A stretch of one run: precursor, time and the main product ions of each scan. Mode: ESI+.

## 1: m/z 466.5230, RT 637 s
157.8281 94
226.9549 94
259.8795 85
364.1684 100
398.3225 89
449.3660 96
455.3345 93
462.9640 83
463.2509 98
463.8085 87

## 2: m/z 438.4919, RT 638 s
105.0723 60
133.8658 57
140.0494 72
184.8903 54
214.2556 59
242.2870 100
300.8948 72
320.8631 48
395.8373 54
436.1967 53

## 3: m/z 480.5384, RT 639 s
178.1175 44
185.8822 50
246.9954 36
256.2995 38
267.1205 51
270.3145 38
299.1471 49
306.9251 39
310.8989 100
408.9441 40

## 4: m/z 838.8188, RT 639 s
158.9648 18
200.8634 11
226.9519 100
227.0553 13
305.1807 12
362.9267 20
430.9143 16
566.8904 26
634.8732 15
702.8729 31

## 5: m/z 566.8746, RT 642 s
158.9631 22
162.0191 11
184.8914 11
226.9515 100
294.9374 45
297.2221 10
362.9273 70
430.9132 58
441.3825 12
548.5463 16

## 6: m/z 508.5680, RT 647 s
174.0555 46
228.2232 43
250.2779 46
257.3104 50
269.3042 47
306.8971 100
439.1612 42
453.7884 53
492.5658 48
506.5656 70

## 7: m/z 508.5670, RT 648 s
179.0751 65
226.9507 73
270.3146 69
284.2888 74
306.9049 69
375.2060 62
389.8337 61
402.1786 64
506.4666 64
506.5549 100

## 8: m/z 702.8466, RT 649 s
158.9651 27
215.1767 11
226.9511 97
252.2624 12
362.9279 23
430.9133 100
431.9138 13
498.8988 37
566.8920 24
570.3534 11

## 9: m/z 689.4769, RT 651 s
151.1526 33
226.9539 50
352.7980 34
353.1234 43
447.2322 34
465.2454 35
577.3723 100
578.3733 73
579.3892 66
580.3890 43

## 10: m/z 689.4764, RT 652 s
210.9935 31
233.0811 32
250.1462 38
284.9785 35
465.2498 74
514.3134 31
576.3688 34
577.3746 100
579.3856 77
676.0748 33

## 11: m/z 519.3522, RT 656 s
128.8972 50
226.9490 64
243.9400 55
270.3163 95
295.1225 52
407.2416 87
420.8826 51
467.8558 48
517.3775 100
517.5497 64

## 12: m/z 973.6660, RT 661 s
226.9518 100
259.1017 13
362.9243 28
382.1659 14
430.9123 35
702.8630 12
859.4529 12
970.6619 28
971.6855 32
971.7519 16

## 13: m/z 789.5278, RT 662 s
233.0815 43
251.0955 33
261.0731 49
279.0870 100
297.0950 36
505.2776 27
617.4013 43
674.4698 28
729.5292 49
786.5748 34

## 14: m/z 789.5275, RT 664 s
226.9511 28
233.0800 34
251.0895 24
261.0761 34
279.0843 100
297.0957 32
617.3981 34
677.4247 22
786.5853 37
787.5838 24

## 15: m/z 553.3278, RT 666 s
226.9566 6
489.1521 6
497.2780 100
498.2811 37
499.2844 6
515.2791 6
550.6288 6
551.5938 7
551.6323 11
553.3349 6

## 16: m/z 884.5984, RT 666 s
226.9498 82
242.9212 45
328.1537 49
346.6739 46
374.1569 100
392.1743 52
583.8736 44
714.4998 53
824.6047 70
825.5892 43

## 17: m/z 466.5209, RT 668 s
158.9706 44
226.9498 100
242.2787 49
243.2965 51
270.3040 43
365.2103 44
369.3679 45
430.7674 59
462.1898 57
464.5126 99

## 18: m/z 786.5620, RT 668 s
226.9526 36
233.0798 53
261.0765 46
279.0870 100
280.0909 43
297.0985 62
565.3015 28
617.4081 28
677.4206 24
729.5283 56

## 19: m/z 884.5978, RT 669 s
200.9566 48
226.9514 60
374.1627 100
430.9086 65
600.3502 57
712.4623 46
824.5980 93
825.6059 42
826.6035 37
882.4906 43

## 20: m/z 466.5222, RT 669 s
122.0624 100
125.1536 62
242.2863 57
243.1722 79
265.9613 62
271.3265 68
306.0469 57
355.6591 57
463.3039 58
464.5319 83

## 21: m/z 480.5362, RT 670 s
204.8717 35
228.2338 71
240.2762 43
256.2650 100
257.2593 35
270.3079 38
347.0192 38
373.1575 35
478.3843 54
478.5186 37

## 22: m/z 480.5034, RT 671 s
165.1326 40
195.0976 38
215.1360 36
228.2312 100
256.2636 42
270.3233 40
276.9386 39
325.8236 35
343.4104 44
349.2105 47

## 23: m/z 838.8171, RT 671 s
88.0036 7
158.9651 20
226.9503 100
294.9435 11
362.9308 13
430.9126 10
497.2863 7
566.8867 30
634.8820 10
702.8680 38

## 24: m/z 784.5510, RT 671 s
226.9503 54
233.0812 65
234.0938 30
251.0948 52
261.0712 28
279.0880 79
297.0986 27
362.9301 24
617.3718 27
729.5278 100

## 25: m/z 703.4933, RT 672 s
158.9644 42
226.9544 79
362.9261 48
367.1326 16
430.9142 100
479.2623 27
498.9033 37
566.8898 23
591.3880 93
592.3881 31

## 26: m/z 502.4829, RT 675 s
158.9644 41
184.8870 58
226.9503 100
227.9519 39
320.8641 71
388.8496 64
499.3556 42
499.4585 41
500.3737 39
500.5249 99

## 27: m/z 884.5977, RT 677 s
226.9498 100
374.1621 43
402.3683 45
494.5622 37
772.4877 51
773.4973 39
775.5352 39
824.5974 46
825.5952 39
881.5955 44

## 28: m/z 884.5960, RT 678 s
158.9651 43
226.9521 100
374.1594 47
402.3691 60
403.3712 36
430.9104 60
775.5211 35
824.5953 72
882.5693 38
882.7161 42

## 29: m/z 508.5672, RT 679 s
226.9549 84
240.9737 64
271.2708 60
285.2872 62
371.1456 60
372.1537 100
432.5050 68
439.1469 87
506.5403 96
506.5726 68

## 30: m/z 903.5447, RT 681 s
226.9541 100
362.9250 19
430.9119 22
498.9141 23
566.8823 37
575.2699 25
634.8771 30
661.3098 17
662.3017 16
702.8676 23

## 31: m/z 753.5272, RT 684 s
158.9636 42
226.9505 38
313.2767 40
362.9368 27
497.3023 72
709.3715 57
710.3899 81
711.3746 100
712.3755 51
750.5502 46

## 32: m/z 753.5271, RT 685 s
226.9504 35
362.9319 40
430.9167 39
497.3093 34
498.3086 57
709.3786 99
710.3695 51
711.3624 100
711.3921 74
712.3898 44

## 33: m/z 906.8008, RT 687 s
158.9626 17
226.9507 100
498.9114 33
634.8802 30
661.3023 14
702.8588 27
703.5140 17
770.8456 20
903.6125 15
904.5720 14

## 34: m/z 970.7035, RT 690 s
226.9527 100
305.1061 34
333.0954 22
351.1103 45
352.1117 22
362.9287 33
591.2578 50
838.8418 30
906.8045 25
911.6610 31

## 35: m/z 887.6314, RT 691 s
226.9527 100
328.1541 37
374.1547 49
664.4294 36
753.5689 39
775.5323 35
776.5433 40
824.6003 46
884.6107 71
885.6336 100

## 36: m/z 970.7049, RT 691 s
226.9520 100
351.1125 38
362.9253 42
566.8928 26
591.2667 45
702.8748 22
869.5455 24
870.5737 25
913.6727 22
968.7177 39

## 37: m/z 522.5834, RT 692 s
171.1429 21
182.8932 19
184.8879 34
270.3147 67
388.8496 32
430.9074 26
462.7776 21
480.5081 27
488.3217 19
520.5823 100

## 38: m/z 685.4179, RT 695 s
156.0682 26
158.9680 25
200.9478 28
226.9503 74
362.9258 100
379.9163 28
628.8570 28
681.6201 29
682.4542 29
683.4367 26

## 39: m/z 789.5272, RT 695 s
130.1589 43
158.9658 63
215.0772 41
226.9516 88
261.0763 56
279.0858 100
362.9217 84
430.1444 43
516.9785 43
786.5961 43

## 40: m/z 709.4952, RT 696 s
226.9541 25
439.1998 56
495.2660 64
496.2714 37
551.3318 31
552.3271 18
607.3862 27
663.4523 100
664.4527 30
705.5331 26

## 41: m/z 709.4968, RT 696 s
226.9513 11
439.2029 37
495.2671 100
496.2676 45
551.3263 61
552.3290 12
607.3925 16
663.4517 76
664.4554 41
665.4651 13

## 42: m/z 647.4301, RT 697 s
127.9365 46
144.9315 46
226.9535 100
242.9365 48
379.9213 44
393.1414 41
442.8687 43
479.2761 52
498.9028 41
562.1979 42

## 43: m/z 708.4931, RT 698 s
439.2026 28
495.2668 78
496.2709 32
551.3322 35
552.3335 23
607.3927 21
663.4547 100
664.4578 54
704.5181 12
705.5142 12

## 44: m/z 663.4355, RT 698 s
158.9621 32
226.9533 31
383.1414 31
439.2062 65
440.2049 27
495.2648 100
496.2694 50
551.3306 33
607.3882 36
608.4001 30

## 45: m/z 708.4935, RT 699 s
439.2025 20
495.2666 70
496.2680 17
551.3295 41
552.3303 17
607.3954 17
608.3911 10
663.4539 100
664.4606 32
665.4614 9

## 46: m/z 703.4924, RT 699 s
158.9648 21
226.9506 22
430.9147 46
495.2685 100
498.9009 17
551.3286 48
591.3876 36
607.3890 17
663.4542 51
701.4102 33

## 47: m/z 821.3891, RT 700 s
159.0866 13
161.1097 10
226.9530 19
652.4688 8
685.4349 100
686.4371 35
687.4365 19
706.5215 8
754.5688 8
818.6625 11

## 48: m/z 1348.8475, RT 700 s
226.9530 6
430.9222 9
498.9059 8
685.4341 100
686.4326 37
687.4380 14
688.4274 6
756.6226 6
770.8430 6
1111.0027 7

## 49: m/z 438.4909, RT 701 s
166.0286 53
189.8047 46
193.8288 53
214.2636 43
293.1665 54
341.2113 48
371.1718 100
372.1581 53
381.2046 57
407.9499 58

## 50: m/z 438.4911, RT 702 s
164.9144 64
253.8857 51
255.1335 68
278.1840 48
305.0020 51
357.1418 46
371.1661 100
377.9116 46
407.7599 47
435.2851 44

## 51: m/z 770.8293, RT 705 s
108.0801 30
158.9659 36
226.9525 100
362.9256 45
430.9157 62
498.9020 55
566.8895 25
634.8810 45
635.8770 17
767.5268 21

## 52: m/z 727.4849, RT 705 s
685.4360 100
686.4393 45
687.4421 12
688.4423 2

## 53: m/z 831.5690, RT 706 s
158.9663 37
173.0755 35
213.0910 30
226.9517 100
362.9236 31
498.8911 33
701.4642 28
719.4640 45
828.5667 42
829.5651 39

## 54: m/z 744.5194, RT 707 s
141.8402 39
223.0992 100
226.9486 45
233.0811 49
251.0929 96
269.1016 48
551.3252 41
687.4861 100
741.5040 59
742.5181 59

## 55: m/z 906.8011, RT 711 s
158.9626 21
226.9537 100
362.9260 22
430.9208 18
498.9020 18
702.8695 26
770.8409 34
838.4721 17
903.6161 21
904.6202 29

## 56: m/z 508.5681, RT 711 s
226.9448 81
240.2704 87
256.3040 71
352.8094 83
361.4184 68
368.8453 67
435.9608 100
437.1918 68
439.1406 68
450.5255 73

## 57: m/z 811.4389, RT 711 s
86.8703 8
146.1174 100
147.1223 8
226.9528 17
278.1858 8
279.0903 8
555.2213 8
583.2539 19
678.9089 13
809.8285 9

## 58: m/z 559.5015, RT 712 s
216.9236 100
299.2543 46
331.2062 67
544.5604 60
553.1141 63
556.3063 46
556.5424 90
557.4540 72
557.5320 61
557.6168 49

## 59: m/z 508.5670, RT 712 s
132.9901 70
226.9447 80
237.0327 68
308.1402 70
366.9636 76
384.1922 65
466.5063 64
505.8539 82
506.5104 100
506.5659 80

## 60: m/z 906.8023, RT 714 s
158.9637 16
226.9519 100
227.9513 15
362.9287 15
498.8948 18
566.8929 36
634.8820 21
770.8468 15
903.6056 33
904.6237 19

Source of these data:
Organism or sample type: Cyanobacteria
Mass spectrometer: maXis
Preparation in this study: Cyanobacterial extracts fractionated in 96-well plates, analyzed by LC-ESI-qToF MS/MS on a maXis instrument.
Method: LC-ESI-qToF MS/MS, maXis
Study: Cyanobacteria
Accession: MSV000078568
